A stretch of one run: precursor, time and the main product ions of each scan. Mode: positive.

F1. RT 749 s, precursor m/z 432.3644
-----
137.0563,58
150.0674,275
151.0755,1000
152.0815,153
165.0925,57
177.0853,58
189.0909,83
191.1051,380
414.3474,413
415.3515,156
-----

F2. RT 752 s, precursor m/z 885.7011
-----
454.3407,1000
455.3460,362
456.3483,57
885.6910,140
-----

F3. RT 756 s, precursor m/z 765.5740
-----
184.0744,207
309.2591,627
337.2502,246
355.2619,1000
356.2666,252
357.2779,800
358.2795,230
373.2725,692
374.2745,244
391.2846,186
-----

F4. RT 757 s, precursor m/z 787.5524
-----
184.0729,1000
185.0766,74
524.4984,137
525.5051,51
785.5333,78
785.5865,27
787.5417,143
-----

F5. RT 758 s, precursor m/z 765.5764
-----
195.0016,207
309.2573,536
310.2584,157
337.2526,242
355.2628,1000
356.2656,226
357.2799,418
358.2831,131
373.2711,365
374.2757,195
-----

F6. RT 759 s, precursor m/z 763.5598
-----
184.0735,576
215.1774,136
309.2585,530
310.2616,135
337.2526,186
355.2604,1000
356.2662,282
357.2774,301
373.2705,415
374.2765,94
-----

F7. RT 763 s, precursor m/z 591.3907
-----
204.0480,291
206.0621,1000
207.0668,171
218.0665,109
232.0454,94
307.0750,471
470.3450,670
471.3481,340
573.3738,98
588.5467,91
-----

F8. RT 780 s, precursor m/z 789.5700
-----
184.0725,397
185.0748,39
397.2745,34
398.2755,15
415.2766,58
416.2851,23
771.5530,30
786.5851,16
787.5648,33
789.5637,1000
-----

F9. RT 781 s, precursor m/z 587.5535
-----
123.1148,112
209.1332,114
237.1103,89
255.1313,74
456.0007,135
475.9886,97
558.0177,440
585.4521,108
586.0430,76
587.5466,1000
-----

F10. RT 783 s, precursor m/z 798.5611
-----
184.0396,40
184.0718,157
294.2732,117
312.2893,237
313.2858,65
520.5018,44
538.5195,1000
539.5217,247
540.5250,85
778.4174,65
-----

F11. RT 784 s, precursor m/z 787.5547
-----
184.0726,1000
185.0734,59
395.2571,43
784.6082,22
787.5493,241
-----

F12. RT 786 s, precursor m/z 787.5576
-----
125.0015,25
184.0729,827
185.0768,88
395.2545,73
396.2616,40
787.5479,1000
-----

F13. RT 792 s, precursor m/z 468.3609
-----
111.1119,13
145.0762,14
160.0810,25
165.0902,24
186.0642,216
194.0099,13
228.1073,15
305.2827,160
306.2859,41
468.3575,1000
-----

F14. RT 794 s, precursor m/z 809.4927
-----
180.1009,966
184.0724,1000
186.0785,180
204.0874,300
244.1341,234
303.1705,977
357.2807,166
461.1960,284
462.2037,233
501.3075,300
-----

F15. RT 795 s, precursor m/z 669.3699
-----
286.0236,196
287.0329,53
288.0265,44
306.2776,1000
307.2808,202
318.0510,143
320.0490,55
346.0866,179
364.0917,50
669.3739,105
-----

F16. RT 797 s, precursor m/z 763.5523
-----
184.0718,551
309.2581,351
321.2574,101
337.2470,222
338.2572,143
355.2627,1000
356.2647,167
357.2810,205
373.2685,285
727.5338,225
-----

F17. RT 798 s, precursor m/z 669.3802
-----
286.0229,114
288.0235,78
306.2787,1000
307.2814,87
318.0550,113
336.3274,84
346.0816,82
496.4692,110
497.4813,95
622.0258,114
-----

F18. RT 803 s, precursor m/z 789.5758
-----
123.0369,28
184.0726,1000
185.0758,80
207.1428,24
357.2857,25
397.2712,44
413.2679,34
786.6004,26
787.4481,54
787.5488,536
-----

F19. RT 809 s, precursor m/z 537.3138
-----
240.2643,61
256.2622,797
274.2704,155
282.2771,85
283.2617,609
284.2934,536
302.3015,117
311.2919,479
535.2681,93
537.3105,1000
-----

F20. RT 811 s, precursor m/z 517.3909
-----
148.0508,46
192.1187,40
197.0357,91
291.0764,97
347.1382,91
403.2074,156
404.2108,51
517.3865,1000
-----

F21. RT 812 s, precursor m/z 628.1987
-----
223.0626,791
225.0433,549
285.0077,614
286.0127,180
299.0594,686
355.0698,1000
356.0718,413
357.0667,165
359.0274,341
371.0993,200
-----

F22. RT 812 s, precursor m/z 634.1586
-----
199.0329,64
223.0553,67
301.0599,96
302.0624,62
356.0693,89
357.0679,82
361.0281,67
538.5316,66
631.4401,74
634.1494,1000
-----

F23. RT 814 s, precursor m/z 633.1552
-----
223.0628,91
225.0414,81
285.0090,64
287.0081,63
299.0611,68
301.0591,58
356.0721,58
357.0683,122
358.0677,70
633.1496,1000
-----

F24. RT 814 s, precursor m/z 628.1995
-----
223.0636,603
224.0641,122
225.0437,402
285.0099,541
299.0627,599
300.0605,123
355.0693,1000
356.0692,354
357.0661,148
359.0297,241
-----

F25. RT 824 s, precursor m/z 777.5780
-----
165.1002,52
184.0750,195
299.0645,73
311.1373,52
331.2625,66
337.1570,66
355.0702,125
667.5361,64
774.5391,72
777.5701,1000
-----

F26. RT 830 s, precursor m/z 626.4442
-----
477.9899,43
478.9919,52
540.0068,49
541.0083,109
542.0085,44
608.4270,122
622.0317,48
623.0311,1000
624.0366,354
626.4408,50
-----

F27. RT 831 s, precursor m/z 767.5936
-----
181.1238,36
184.0713,68
195.1378,37
215.1771,37
221.1510,38
261.1847,44
339.2722,101
357.2783,1000
358.2819,255
359.2846,52
-----

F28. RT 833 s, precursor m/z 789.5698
-----
184.0733,545
185.0770,26
357.2726,14
358.2809,16
397.2692,37
398.2833,21
415.2776,66
786.5827,16
787.5560,15
789.5638,1000
-----

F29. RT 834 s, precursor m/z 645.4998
-----
107.0905,324
163.1472,336
177.0845,328
205.9942,348
282.2400,320
282.2808,1000
286.0293,316
287.2467,336
355.2732,536
388.2903,348
-----

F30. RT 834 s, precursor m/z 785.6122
-----
86.0934,31
184.0734,1000
185.0770,63
339.2643,52
357.2805,601
358.2796,164
359.2853,41
397.2688,67
415.2822,51
731.5723,34
-----

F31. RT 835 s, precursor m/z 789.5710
-----
184.0730,86
357.2781,15
358.2795,10
397.2722,37
398.2775,10
415.2801,48
416.2858,15
789.5642,1000
-----

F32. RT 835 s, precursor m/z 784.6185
-----
184.0725,760
185.0773,25
195.1401,42
203.1839,26
235.1654,28
247.1686,25
339.2722,77
357.2775,1000
358.2782,249
714.5557,27
-----

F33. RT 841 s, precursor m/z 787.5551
-----
184.0725,1000
185.0779,39
357.2772,104
358.2812,36
413.2741,21
415.2756,25
787.5493,241
-----

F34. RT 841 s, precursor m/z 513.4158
-----
109.1009,36
123.0405,46
142.9358,336
180.0710,37
184.8918,49
256.2643,214
257.2619,85
283.2610,159
498.3687,43
513.4132,1000
-----

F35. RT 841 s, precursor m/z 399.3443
-----
115.9628,444
117.9605,179
148.9604,119
149.9866,117
174.1145,133
186.1154,134
187.1229,1000
188.1264,98
381.3246,187
382.3358,109
-----

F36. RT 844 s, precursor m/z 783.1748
-----
184.0719,1000
185.0762,63
201.1631,35
337.2518,34
356.0715,33
357.0639,47
357.2804,84
358.2821,46
464.2788,86
783.1682,298
-----

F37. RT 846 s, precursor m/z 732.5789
-----
135.1190,134
161.1310,180
184.0731,611
201.1597,146
215.1769,164
321.2589,167
339.2638,402
357.2778,836
414.2996,1000
415.3020,333
-----

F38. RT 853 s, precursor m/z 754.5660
-----
149.1355,67
153.1580,63
182.0907,57
184.0721,426
261.2219,62
313.2724,92
327.0631,56
454.2901,62
692.5606,62
754.5551,1000
-----

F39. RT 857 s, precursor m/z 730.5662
-----
158.0788,77
159.1162,66
184.0732,289
215.1798,117
229.1588,84
321.2572,79
339.2686,321
412.2781,97
414.3014,1000
415.3033,180
-----

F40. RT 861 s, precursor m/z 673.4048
-----
109.1029,53
308.2942,1000
309.2955,247
316.0730,56
334.0867,142
335.0920,56
336.0821,69
355.2639,67
357.2583,52
641.3782,128
-----

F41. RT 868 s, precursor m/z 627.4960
-----
145.0618,141
197.0742,78
223.2056,309
237.2179,223
294.2439,193
311.2900,120
340.3592,88
542.0114,107
624.0359,1000
625.0324,256
-----

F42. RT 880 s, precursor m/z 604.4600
-----
124.0047,244
252.2684,110
253.2137,554
254.2162,119
267.2349,111
334.2397,1000
335.2385,159
348.2494,148
586.4535,355
587.4577,110
-----

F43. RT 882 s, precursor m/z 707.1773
-----
134.9820,148
184.0727,209
299.0821,51
355.0676,128
356.0710,60
357.0683,84
359.0263,70
597.4871,91
607.3965,47
707.1710,1000
-----

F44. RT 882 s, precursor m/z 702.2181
-----
184.0734,245
223.0640,486
225.0436,386
285.0089,309
299.0615,560
355.0698,1000
356.0730,287
357.0650,202
359.0294,644
371.1017,230
-----

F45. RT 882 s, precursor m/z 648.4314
-----
149.1364,56
175.1485,48
179.1100,45
207.2137,41
346.2369,54
357.2795,66
396.2141,267
397.2148,98
645.5710,43
648.4232,1000
-----

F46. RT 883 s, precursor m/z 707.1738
-----
223.0620,69
225.0588,53
299.0637,53
301.0573,61
355.0698,77
356.0708,76
357.0668,133
360.0293,42
361.0244,52
707.1693,1000
-----

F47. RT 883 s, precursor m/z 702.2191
-----
223.0642,504
225.0427,299
285.0089,411
299.0606,540
355.0691,1000
356.0683,325
357.0681,189
359.0271,564
371.0991,207
429.0873,251
-----

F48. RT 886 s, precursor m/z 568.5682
-----
165.0926,241
283.2649,583
284.2946,1000
285.2964,126
310.3080,139
311.2924,760
312.2968,123
312.3286,406
313.3276,109
568.5635,892
-----

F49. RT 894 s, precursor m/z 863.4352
-----
115.0738,38
275.1962,43
449.3286,84
695.5226,1000
696.5289,384
697.5229,152
861.6384,54
-----

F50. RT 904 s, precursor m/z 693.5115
-----
159.1221,71
181.0816,55
193.0839,68
198.9659,76
219.1365,55
321.2450,128
333.2012,65
395.2623,83
397.2891,56
693.5089,1000
-----

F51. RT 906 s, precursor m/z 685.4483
-----
95.0903,345
147.1200,235
195.0047,701
263.2335,241
331.1486,269
337.2559,244
514.4665,247
575.4930,1000
655.4480,336
683.4641,252
-----

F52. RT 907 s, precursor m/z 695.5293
-----
153.1325,39
177.0875,36
252.1445,46
309.1870,39
315.1852,39
321.2394,1000
322.2424,189
395.2560,63
397.2791,43
693.5082,678
-----

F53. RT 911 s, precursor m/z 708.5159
-----
439.2008,281
495.2652,922
496.2724,421
551.3289,1000
552.3309,318
597.4850,921
598.4860,328
607.3923,708
608.3989,266
663.4586,392
-----

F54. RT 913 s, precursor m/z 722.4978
-----
383.1423,42
495.2672,376
496.2699,107
551.3287,428
552.3354,172
607.3926,334
608.3958,153
663.4562,150
664.4508,100
685.4331,1000
-----

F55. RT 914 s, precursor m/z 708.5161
-----
439.1995,184
495.2659,971
496.2674,327
551.3267,1000
552.3321,363
597.4832,189
607.3909,688
608.3932,312
663.4554,368
664.4577,196
-----

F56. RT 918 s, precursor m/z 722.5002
-----
439.2041,120
495.2661,546
496.2698,179
551.3274,574
552.3323,184
607.3901,415
608.3942,187
663.4523,247
664.4551,119
685.4344,1000
-----

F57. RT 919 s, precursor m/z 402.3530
-----
108.0562,129
136.0520,308
137.0590,1000
138.0664,484
150.0662,156
177.0905,855
178.0940,166
262.0537,96
278.0803,113
402.3504,364
-----

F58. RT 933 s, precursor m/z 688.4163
-----
685.4359,1000
686.4387,854
688.4230,92
-----

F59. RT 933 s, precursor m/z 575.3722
-----
124.0046,115
209.0563,528
210.0572,106
252.2663,147
334.2398,839
335.2410,137
352.2498,227
475.3498,1000
476.3509,460
558.4622,99
-----

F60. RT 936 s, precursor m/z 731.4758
-----
134.9805,781
451.2163,117
597.4857,412
598.4888,149
619.4689,1000
620.4738,444
621.4737,116
686.4377,106
687.4414,406
688.4423,96
-----

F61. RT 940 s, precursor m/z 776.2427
-----
167.0530,239
223.0625,297
225.0434,179
285.0093,297
299.0604,401
355.0695,1000
356.0715,514
359.0277,411
371.0983,230
429.0880,239
-----

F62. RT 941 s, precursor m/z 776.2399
-----
223.0632,347
225.0436,138
285.0090,324
299.0605,573
355.0691,1000
356.0690,271
357.0679,174
359.0284,485
371.1018,285
429.0887,244
-----

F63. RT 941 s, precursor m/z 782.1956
-----
223.0640,85
299.0627,98
300.0645,68
301.0576,81
355.0669,88
356.0680,92
357.0687,181
358.0678,82
359.0355,59
782.1874,1000
-----

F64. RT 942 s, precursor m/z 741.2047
-----
149.0450,211
167.0556,245
225.0422,271
239.0970,465
281.0491,208
299.0616,1000
300.0619,277
355.0728,215
359.0248,562
360.0310,208
-----

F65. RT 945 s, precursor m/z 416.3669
-----
107.0867,34
123.0774,48
150.0674,188
151.0746,1000
152.0823,162
165.0912,36
177.0899,46
191.1060,232
192.1131,35
416.3664,149
-----

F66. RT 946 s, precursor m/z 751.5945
-----
149.1338,95
163.1486,88
195.1371,124
221.1549,74
235.1692,63
321.2572,54
339.2701,85
357.2771,1000
358.2808,285
359.2928,229
-----

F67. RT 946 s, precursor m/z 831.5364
-----
117.0921,30
175.1376,35
233.1725,30
419.2528,46
437.2565,123
773.5731,63
795.5563,1000
796.5547,500
797.5614,93
829.5922,30
-----

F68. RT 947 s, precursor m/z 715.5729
-----
135.1185,160
149.1340,193
163.1490,162
195.1371,286
357.2788,1000
358.2825,247
359.2940,708
360.2981,197
669.4072,195
702.3950,219
-----

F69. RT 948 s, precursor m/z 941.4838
-----
118.0848,52
323.1984,50
773.4924,89
773.5676,1000
774.4855,85
774.5713,671
775.5625,131
895.4818,83
896.4736,88
897.4722,55
-----

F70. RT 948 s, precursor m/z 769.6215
-----
195.1395,156
249.1804,70
263.2013,79
339.2710,91
357.2767,1000
358.2857,239
359.2918,189
360.3007,118
415.2779,73
597.4857,139
-----

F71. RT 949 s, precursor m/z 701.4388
-----
105.0717,21
117.0912,24
205.1992,18
207.1030,18
233.1289,18
671.3832,31
701.4305,1000
-----

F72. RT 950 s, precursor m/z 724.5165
-----
495.2603,82
549.3134,103
551.3283,98
605.3759,108
607.3995,56
661.4426,70
662.4440,50
679.4476,53
685.4335,1000
686.4381,224
-----

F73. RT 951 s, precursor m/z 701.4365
-----
90.9786,5
137.1334,5
209.0805,10
309.2500,5
325.1689,6
576.4992,6
671.3896,7
672.4073,5
699.5252,6
701.4292,1000
-----

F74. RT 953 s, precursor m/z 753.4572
-----
156.9625,388
323.1874,270
325.2072,341
357.2796,1000
358.2790,230
360.2957,278
451.2242,206
453.2273,243
473.2012,272
475.2166,209
-----

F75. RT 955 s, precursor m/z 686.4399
-----
123.1117,20
213.1636,18
227.1464,19
235.1233,19
241.1923,26
309.2504,50
337.2532,19
430.2989,22
575.5091,40
686.4384,1000
-----

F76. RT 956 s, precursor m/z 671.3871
-----
123.0401,36
201.1677,53
202.1692,38
211.1471,69
215.1817,58
321.2456,34
339.2649,88
414.3000,177
415.2996,42
671.3817,1000
-----

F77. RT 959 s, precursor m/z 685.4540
-----
134.9856,664
356.1984,649
429.2985,604
571.4689,1000
575.5085,843
682.7870,649
683.4147,604
683.5035,776
683.6414,656
-----

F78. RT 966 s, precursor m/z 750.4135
-----
148.9976,210
599.5054,65
621.4830,166
622.4894,70
709.3815,1000
710.3825,506
711.3790,414
712.3792,128
747.4930,127
750.4092,57
-----

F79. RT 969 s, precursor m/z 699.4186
-----
158.0831,58
414.2968,142
419.2487,54
420.2555,56
476.4316,52
511.2463,57
697.4694,64
697.5066,91
699.4155,1000
-----

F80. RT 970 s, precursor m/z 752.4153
-----
323.1922,45
325.2046,26
473.2013,39
709.2972,63
709.3779,1000
710.3057,26
710.3848,475
711.3777,539
712.3796,297
713.3849,73
-----

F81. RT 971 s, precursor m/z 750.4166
-----
148.9961,122
467.2521,43
599.4951,62
621.4809,72
622.4909,48
709.3802,1000
710.3848,516
711.3802,480
712.3849,100
747.4816,61
-----

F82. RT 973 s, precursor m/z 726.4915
-----
535.2993,72
591.3622,99
592.3661,72
599.5015,111
600.5028,55
647.4241,265
648.4240,150
685.4355,1000
686.4398,429
687.4417,149
-----

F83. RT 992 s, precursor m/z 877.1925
-----
359.0568,438
360.0592,104
433.0803,243
467.1021,335
468.1064,149
469.1030,90
541.1190,1000
542.1167,470
543.1180,382
615.1420,152
-----

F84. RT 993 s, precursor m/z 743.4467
-----
148.9973,127
170.9810,64
293.1357,60
419.2238,56
425.2070,70
487.2245,108
684.4177,58
702.4022,147
741.4719,168
743.4424,1000
-----

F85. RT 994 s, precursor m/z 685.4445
-----
197.0785,13
308.2934,12
405.2180,13
499.3649,13
571.4811,11
669.4966,36
670.4972,19
683.4788,13
683.6224,13
685.4342,1000
-----

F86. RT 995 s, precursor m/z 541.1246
-----
149.0640,45
252.2697,46
256.2653,164
264.2742,110
283.2646,88
284.2919,70
301.0593,53
311.2954,114
539.2865,70
541.1186,1000
-----

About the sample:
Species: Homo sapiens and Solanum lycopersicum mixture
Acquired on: maXis
Preparation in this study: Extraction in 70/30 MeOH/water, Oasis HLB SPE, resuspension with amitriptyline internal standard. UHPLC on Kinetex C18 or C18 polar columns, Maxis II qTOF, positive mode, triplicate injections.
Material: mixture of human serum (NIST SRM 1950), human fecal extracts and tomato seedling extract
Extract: 70/30 methanol/water, SPE Oasis HLB
Serum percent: 0
Title: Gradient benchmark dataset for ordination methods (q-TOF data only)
